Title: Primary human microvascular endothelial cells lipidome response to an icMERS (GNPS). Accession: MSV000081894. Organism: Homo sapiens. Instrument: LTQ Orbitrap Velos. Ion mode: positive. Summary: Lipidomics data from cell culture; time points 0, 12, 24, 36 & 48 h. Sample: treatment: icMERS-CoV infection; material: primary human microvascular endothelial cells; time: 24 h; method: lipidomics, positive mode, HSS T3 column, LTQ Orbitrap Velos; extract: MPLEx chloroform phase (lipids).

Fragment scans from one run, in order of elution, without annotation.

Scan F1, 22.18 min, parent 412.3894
141.116, 194
159.152, 136
227.138, 103
239.017, 282
268.313, 67
282.212, 69
283.297, 125
323.271, 60
349.697, 107
352.346, 116
355.298, 64
356.259, 376
366.380, 121
367.323, 81
370.240, 174
376.338, 562
377.267, 182
382.691, 75
384.440, 61
393.467, 169
394.376, 999
395.339, 846

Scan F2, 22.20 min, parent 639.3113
337.023, 27
338.027, 26
339.029, 22
369.182, 56
393.086, 43
394.090, 79
395.092, 70
470.122, 22
471.124, 30
525.178, 21
526.184, 143
527.187, 299
582.246, 207
583.249, 999
611.327, 44
639.313, 164

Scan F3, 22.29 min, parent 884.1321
340.022, 202
482.140, 25
510.111, 999
528.111, 231
854.122, 34
867.045, 126

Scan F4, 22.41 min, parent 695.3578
184.175, 44
273.213, 45
307.369, 47
308.206, 54
351.159, 40
475.442, 123
477.472, 43
505.452, 77
506.325, 67
590.502, 71
621.500, 41
634.416, 59
635.639, 293
636.541, 52
637.584, 94
639.348, 181
660.486, 42
665.662, 42
677.598, 326
678.523, 999
679.159, 67
686.854, 682

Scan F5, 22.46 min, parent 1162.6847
309.337, 188
526.464, 663
555.204, 308
674.574, 645
704.454, 384
721.595, 273
753.677, 238
796.766, 201
878.601, 279
906.091, 320
949.711, 190
1034.839, 175
1046.813, 214
1062.867, 188
1102.877, 204
1111.359, 255
1117.122, 338
1124.662, 234
1127.785, 191
1132.200, 208
1145.089, 999
1145.802, 542

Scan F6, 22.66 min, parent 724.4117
233.212, 157
309.339, 510
310.359, 441
328.906, 153
364.441, 257
387.261, 171
408.664, 152
425.253, 173
524.427, 183
637.531, 135
638.475, 406
648.798, 139
661.543, 400
664.544, 161
666.610, 270
671.538, 141
689.671, 185
690.637, 218
698.205, 144
706.602, 998
707.484, 999
715.937, 339

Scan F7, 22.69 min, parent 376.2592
95.097, 124
113.105, 378
123.122, 100
131.059, 896
149.153, 72
151.123, 91
165.206, 61
191.139, 72
205.236, 73
209.209, 82
235.246, 58
293.204, 456
302.285, 241
319.283, 68
320.310, 227
331.376, 174
335.327, 58
341.230, 145
348.410, 72
357.397, 240
358.324, 999
359.314, 453

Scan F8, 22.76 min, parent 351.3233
95.112, 29
109.046, 77
123.073, 47
127.034, 178
137.168, 38
149.141, 29
151.118, 106
177.196, 26
179.231, 20
191.152, 74
193.171, 29
239.175, 999
267.275, 21
293.273, 178
295.179, 39
305.236, 29
309.367, 30
315.300, 103
333.280, 574
334.333, 35
351.325, 245

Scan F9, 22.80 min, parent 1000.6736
227.164, 57
309.272, 478
353.268, 26
675.422, 28
939.878, 32
940.669, 140
983.605, 999

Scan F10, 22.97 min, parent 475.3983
209.165, 21
321.306, 99
363.265, 417
364.266, 38
401.226, 23
403.376, 37
419.173, 999
420.083, 20
457.390, 55
460.387, 92

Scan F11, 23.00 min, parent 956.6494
227.200, 69
309.287, 519
353.296, 22
631.460, 28
895.719, 40
896.695, 183
939.127, 154
939.748, 999

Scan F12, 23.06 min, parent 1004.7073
133.086, 102
171.138, 27
177.112, 20
227.201, 27
309.279, 999
353.305, 20

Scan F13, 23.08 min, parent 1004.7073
309.238, 581
335.309, 43
353.278, 79
397.203, 25
441.274, 68
485.303, 26
679.389, 31
943.594, 29
944.659, 33
986.318, 24
987.655, 999

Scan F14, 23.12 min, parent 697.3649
133.086, 108
309.279, 999
310.282, 573

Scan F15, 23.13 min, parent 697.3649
283.261, 21
309.290, 391
310.305, 246
323.335, 23
610.532, 28
637.234, 43
639.465, 36
679.537, 623
680.538, 999

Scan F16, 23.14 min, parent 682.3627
295.262, 22
337.024, 84
393.086, 195
469.118, 58
525.180, 395
581.242, 999
637.306, 143

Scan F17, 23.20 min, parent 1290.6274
309.265, 797
622.697, 403
637.463, 332
653.719, 167
674.280, 402
683.540, 276
750.622, 253
797.315, 358
819.911, 301
922.463, 220
960.758, 999
1006.718, 634
1047.953, 158
1055.958, 161
1097.261, 256
1108.853, 196
1188.810, 349
1209.155, 428
1216.740, 236
1245.898, 272
1258.162, 548
1281.156, 416

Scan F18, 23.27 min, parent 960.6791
309.260, 636
335.341, 38
353.251, 74
397.393, 21
441.260, 66
485.280, 33
529.296, 22
635.374, 31
661.386, 25
899.637, 41
900.670, 81
942.830, 127
943.657, 999

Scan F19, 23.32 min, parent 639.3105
337.023, 32
338.027, 27
339.029, 25
393.086, 41
394.089, 78
395.092, 67
470.121, 22
471.123, 30
525.181, 21
526.184, 142
527.186, 301
582.245, 221
583.249, 999
639.311, 159

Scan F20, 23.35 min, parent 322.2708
109.137, 48
123.069, 29
151.081, 40
180.100, 25
193.125, 54
195.189, 35
198.163, 27
209.174, 95
210.198, 74
220.113, 82
238.189, 29
252.274, 28
262.251, 25
263.208, 25
264.280, 46
266.165, 76
278.337, 37
286.159, 61
287.298, 63
304.254, 491
305.237, 175
322.267, 999

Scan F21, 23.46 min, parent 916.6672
133.086, 100
171.138, 43
227.201, 47
309.279, 999
310.283, 56

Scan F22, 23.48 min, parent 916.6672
309.242, 540
335.264, 25
353.246, 64
441.289, 57
485.292, 23
591.361, 26
855.606, 31
856.615, 84
899.582, 999

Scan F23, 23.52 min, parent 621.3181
353.182, 99
437.486, 20
509.254, 43
545.599, 23
565.269, 999
566.275, 219
603.555, 53
612.696, 55

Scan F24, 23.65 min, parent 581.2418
147.117, 60
239.048, 62
295.110, 35
337.024, 327
338.028, 27
393.087, 486
394.090, 59
469.119, 195
470.122, 33
525.181, 862
526.185, 182
581.244, 999

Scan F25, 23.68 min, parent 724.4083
109.955, 46
114.061, 45
119.867, 53
133.084, 61
180.120, 48
263.967, 50
283.263, 66
297.278, 165
309.279, 999
310.283, 114
358.813, 50
463.126, 54
525.182, 50
564.705, 65
582.246, 100
588.612, 50
616.587, 51

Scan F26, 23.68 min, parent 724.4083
184.212, 38
297.299, 38
309.299, 999
310.344, 228
364.315, 77
386.825, 31
441.275, 47
580.680, 35
589.331, 36
615.506, 45
637.508, 123
638.384, 316
640.513, 27
648.645, 33
661.551, 87
679.551, 182
680.637, 52
688.521, 35
689.519, 62
706.513, 198
707.586, 269
716.076, 35

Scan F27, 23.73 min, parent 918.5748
133.086, 20
171.138, 35
227.201, 41
282.280, 30
309.279, 95
310.282, 89
311.284, 33
337.023, 22
393.086, 63
525.181, 217
581.242, 999
599.811, 36
637.306, 306
918.584, 127

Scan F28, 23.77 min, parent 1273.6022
469.164, 37
525.190, 182
526.221, 120
581.301, 440
582.263, 322
637.343, 999
638.355, 962

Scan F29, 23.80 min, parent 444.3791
123.118, 60
135.177, 68
137.094, 71
237.274, 114
257.303, 62
318.254, 437
347.235, 85
351.377, 99
360.309, 82
381.329, 64
385.438, 62
386.436, 87
387.262, 76
388.263, 315
389.335, 162
393.300, 91
399.360, 83
408.205, 62
409.339, 121
426.238, 982
427.302, 999
435.422, 658

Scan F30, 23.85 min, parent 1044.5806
227.163, 120
283.308, 57
309.373, 149
325.206, 40
408.409, 40
595.625, 29
609.468, 27
759.516, 27
859.498, 26
873.612, 26
877.666, 62
915.680, 41
939.870, 29
982.913, 31
984.846, 45
1008.837, 27
1009.677, 152
1014.284, 25
1018.316, 45
1025.462, 28
1026.886, 170
1027.667, 999

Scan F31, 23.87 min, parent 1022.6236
309.265, 999
378.272, 205
500.559, 293
562.618, 208
619.692, 204
638.643, 141
652.512, 316
668.233, 143
757.505, 167
807.239, 313
811.349, 144
881.427, 143
910.929, 244
961.548, 232
976.715, 314
978.918, 175
987.189, 154
987.946, 161
993.028, 161
1004.687, 747
1005.999, 517
1016.732, 487

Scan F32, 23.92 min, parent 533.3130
101.878, 92
104.942, 94
148.858, 113
229.938, 106
273.899, 131
292.089, 101
355.364, 91
377.308, 175
378.308, 382
405.322, 148
419.300, 187
420.304, 999
421.311, 567
489.857, 91
518.393, 89

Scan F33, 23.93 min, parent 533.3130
375.276, 45
377.343, 80
378.266, 90
379.400, 89
392.431, 46
405.400, 83
419.392, 237
420.309, 648
421.302, 330
445.437, 84
457.357, 59
473.457, 149
474.428, 51
475.385, 154
487.510, 58
497.475, 114
505.496, 58
514.708, 144
515.434, 999
516.355, 228
517.401, 48
524.692, 119

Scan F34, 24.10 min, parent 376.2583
83.061, 138
109.145, 83
113.074, 413
131.080, 999
149.145, 87
163.193, 58
194.233, 63
235.283, 63
250.303, 72
263.319, 58
264.230, 62
292.252, 61
293.259, 253
302.314, 180
319.287, 103
320.268, 387
331.351, 229
340.132, 68
341.284, 92
357.313, 321
358.348, 887
359.254, 197

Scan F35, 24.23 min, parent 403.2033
123.139, 37
149.156, 29
163.148, 26
165.210, 26
235.291, 25
249.210, 43
253.276, 26
263.263, 35
273.176, 25
277.233, 34
283.274, 59
291.191, 72
301.280, 32
319.272, 26
329.166, 93
331.166, 27
347.136, 999
347.994, 66
357.264, 54
375.370, 24
385.371, 401
386.441, 25

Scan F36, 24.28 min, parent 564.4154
282.280, 35
309.267, 62
424.331, 24
480.377, 999
481.426, 43
508.377, 439
509.379, 22
546.494, 82
547.420, 302

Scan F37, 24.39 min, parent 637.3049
147.117, 20
309.279, 25
310.283, 22
337.024, 78
353.188, 66
393.087, 219
469.118, 54
525.180, 387
581.242, 999
637.304, 622

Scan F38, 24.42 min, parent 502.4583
140.107, 84
251.165, 36
363.317, 472
390.313, 999
390.976, 32
484.430, 27
485.329, 31

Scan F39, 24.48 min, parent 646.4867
475.367, 96
487.343, 20
492.333, 80
518.402, 77
534.353, 999
535.382, 36
541.443, 108
574.507, 32
585.604, 29
599.495, 204
600.520, 35
628.524, 32
629.503, 21
631.442, 239
632.387, 24

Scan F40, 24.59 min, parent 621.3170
508.583, 22
509.352, 29
561.509, 21
565.242, 999
566.222, 195
603.489, 76
604.463, 26
612.278, 48
613.010, 35

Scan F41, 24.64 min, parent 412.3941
140.088, 47
149.140, 37
269.265, 45
290.216, 127
300.352, 38
307.378, 44
324.377, 67
327.247, 45
352.386, 65
354.305, 111
355.323, 99
356.272, 280
357.299, 41
367.389, 110
368.401, 41
370.269, 40
376.332, 57
377.303, 110
384.362, 63
393.348, 105
394.335, 881
395.303, 999

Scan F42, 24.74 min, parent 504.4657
140.103, 66
251.151, 29
252.273, 29
363.335, 134
364.341, 413
365.346, 167
390.381, 351
391.360, 999
392.344, 431
443.251, 129
459.349, 47
461.286, 106
486.400, 62
504.470, 339

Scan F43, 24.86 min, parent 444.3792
149.134, 92
188.133, 116
223.166, 109
233.165, 75
251.781, 139
257.258, 91
297.238, 111
318.292, 138
328.377, 74
386.460, 68
388.238, 678
389.330, 93
399.251, 102
400.457, 76
408.341, 76
409.408, 276
412.392, 76
416.450, 85
425.742, 97
426.434, 999
427.318, 873
435.791, 90

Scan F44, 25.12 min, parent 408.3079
123.112, 98
151.190, 56
220.174, 170
221.167, 790
222.167, 158
248.240, 88
249.210, 310
250.178, 762
266.186, 591
294.149, 53
334.371, 71
348.353, 48
349.258, 52
350.404, 138
352.312, 91
362.302, 580
363.220, 73
372.384, 81
389.386, 225
390.382, 999
391.310, 219
406.361, 142

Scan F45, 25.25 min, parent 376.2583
149.151, 52
193.177, 46
207.193, 47
221.276, 44
222.230, 43
235.272, 52
236.187, 393
249.245, 46
250.141, 654
262.153, 68
263.310, 70
278.116, 44
292.273, 66
293.189, 181
302.207, 79
303.316, 45
320.141, 91
340.322, 64
341.287, 50
357.294, 211
358.303, 999
359.193, 245

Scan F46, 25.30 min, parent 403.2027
123.137, 43
137.160, 29
149.032, 41
193.229, 28
217.087, 107
225.219, 37
263.250, 51
277.259, 34
281.293, 65
283.231, 37
291.130, 59
300.288, 49
329.171, 72
345.394, 44
347.147, 999
348.160, 31
357.268, 50
361.292, 39
367.340, 51
384.261, 49
385.331, 665
386.259, 55

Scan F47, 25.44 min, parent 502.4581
140.125, 82
251.198, 39
363.348, 462
390.359, 999

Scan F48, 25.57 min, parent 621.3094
415.165, 22
507.336, 20
508.444, 48
509.409, 27
561.564, 31
563.569, 37
565.241, 999
566.234, 230
602.701, 35
603.543, 112
604.494, 33
611.877, 25
612.791, 42

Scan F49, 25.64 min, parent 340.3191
73.957, 29
95.063, 26
97.098, 23
151.196, 26
226.247, 25
265.289, 24
266.277, 48
267.295, 33
268.286, 21
270.310, 24
280.262, 113
282.344, 69
283.324, 44
284.288, 55
294.338, 52
296.347, 27
298.278, 585
305.298, 37
309.322, 108
312.294, 216
322.286, 999
323.289, 193

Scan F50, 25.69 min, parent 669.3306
181.026, 142
245.094, 44
283.110, 39
301.156, 101
313.120, 97
369.182, 802
501.144, 55
557.207, 417
613.269, 999
669.331, 350

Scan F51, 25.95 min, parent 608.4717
309.327, 274
524.491, 35
590.653, 104
591.519, 999

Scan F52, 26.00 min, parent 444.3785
151.161, 40
156.867, 50
198.180, 43
206.200, 66
221.174, 61
224.171, 80
285.340, 70
300.303, 123
318.206, 160
345.204, 158
351.434, 51
357.300, 75
371.380, 63
388.288, 432
389.363, 101
391.306, 52
399.429, 115
409.392, 172
425.501, 48
426.449, 999
427.400, 659
435.838, 258

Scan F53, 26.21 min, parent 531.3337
109.101, 50
121.101, 24
123.080, 26
123.117, 34
140.107, 189
149.095, 21
204.104, 24
265.177, 89
309.161, 56
363.133, 25
377.303, 90
404.275, 109
415.242, 21
417.370, 21
418.290, 27
419.196, 63
419.300, 999
441.262, 21
443.234, 25
473.396, 85
475.261, 341

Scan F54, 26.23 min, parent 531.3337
377.298, 21
401.233, 28
404.321, 31
409.311, 24
419.290, 999
431.222, 22
441.390, 27
445.369, 23
457.338, 37
460.471, 23
471.337, 42
472.288, 26
473.477, 98
474.335, 26
475.242, 638
485.440, 32
487.435, 21
495.385, 55
497.368, 38
512.433, 22
513.405, 430
514.423, 90

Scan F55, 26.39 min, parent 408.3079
109.129, 72
123.166, 81
177.120, 42
220.212, 120
221.165, 654
222.168, 134
249.174, 260
250.191, 608
266.189, 468
268.304, 50
294.164, 95
349.355, 46
350.337, 69
351.281, 39
352.319, 69
362.341, 458
363.240, 45
372.400, 77
389.464, 162
390.379, 999
391.397, 225
406.393, 130

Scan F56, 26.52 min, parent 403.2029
109.072, 26
123.141, 26
149.130, 40
151.178, 30
189.182, 36
217.125, 154
235.164, 26
253.234, 30
263.227, 45
281.235, 42
291.137, 77
300.363, 83
301.350, 28
329.224, 63
345.293, 37
347.142, 999
357.402, 63
361.369, 30
367.371, 60
384.342, 88
385.350, 874
386.331, 53

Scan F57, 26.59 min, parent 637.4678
309.249, 39
310.321, 47
353.199, 29
355.859, 26
377.869, 25
502.909, 101
525.177, 30
581.281, 968
582.257, 69
607.024, 26
619.598, 21
629.046, 999

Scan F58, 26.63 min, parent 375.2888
111.146, 43
149.150, 52
155.125, 59
167.113, 47
230.204, 44
235.151, 44
236.179, 329
250.158, 686
264.080, 53
278.252, 54
292.243, 80
293.277, 165
302.247, 91
306.295, 48
313.370, 60
320.183, 101
340.392, 56
341.169, 57
348.255, 51
357.394, 190
358.301, 999
359.216, 241

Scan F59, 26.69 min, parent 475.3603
417.419, 27
418.284, 78
419.257, 291
458.337, 999

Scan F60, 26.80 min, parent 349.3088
123.148, 33
124.070, 33
135.070, 27
139.176, 24
141.134, 23
150.084, 21
181.208, 28
182.164, 20
210.145, 22
221.281, 20
223.262, 26
224.262, 33
236.236, 20
252.298, 47
262.221, 21
276.208, 20
280.346, 32
290.175, 26
315.371, 37
332.356, 553
333.338, 999

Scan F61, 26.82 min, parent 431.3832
109.075, 62
123.137, 65
149.143, 88
163.119, 132
173.157, 276
181.222, 111
191.173, 124
198.219, 86
209.214, 151
226.136, 67
227.131, 95
228.234, 348
244.117, 999
245.237, 113
272.172, 65
305.264, 65
311.320, 167
312.323, 237
373.352, 74
375.342, 215
413.425, 614
414.331, 68

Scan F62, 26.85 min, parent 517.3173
232.900, 41
311.371, 41
351.302, 35
377.435, 47
386.405, 36
387.246, 40
391.331, 38
405.033, 52
429.502, 54
433.375, 45
443.414, 90
444.465, 36
457.325, 56
459.434, 130
460.401, 62
461.407, 319
471.353, 112
482.540, 34
485.391, 39
489.346, 38
499.424, 999
500.401, 133

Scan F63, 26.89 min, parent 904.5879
287.102, 338
605.498, 264
618.833, 131
620.546, 186
621.590, 226
623.571, 186
645.183, 345
694.368, 140
715.619, 159
786.603, 169
811.545, 140
817.565, 259
850.800, 175
860.838, 185
866.573, 163
868.745, 199
869.713, 175
873.012, 186
874.004, 299
886.722, 999
887.650, 403
896.176, 133
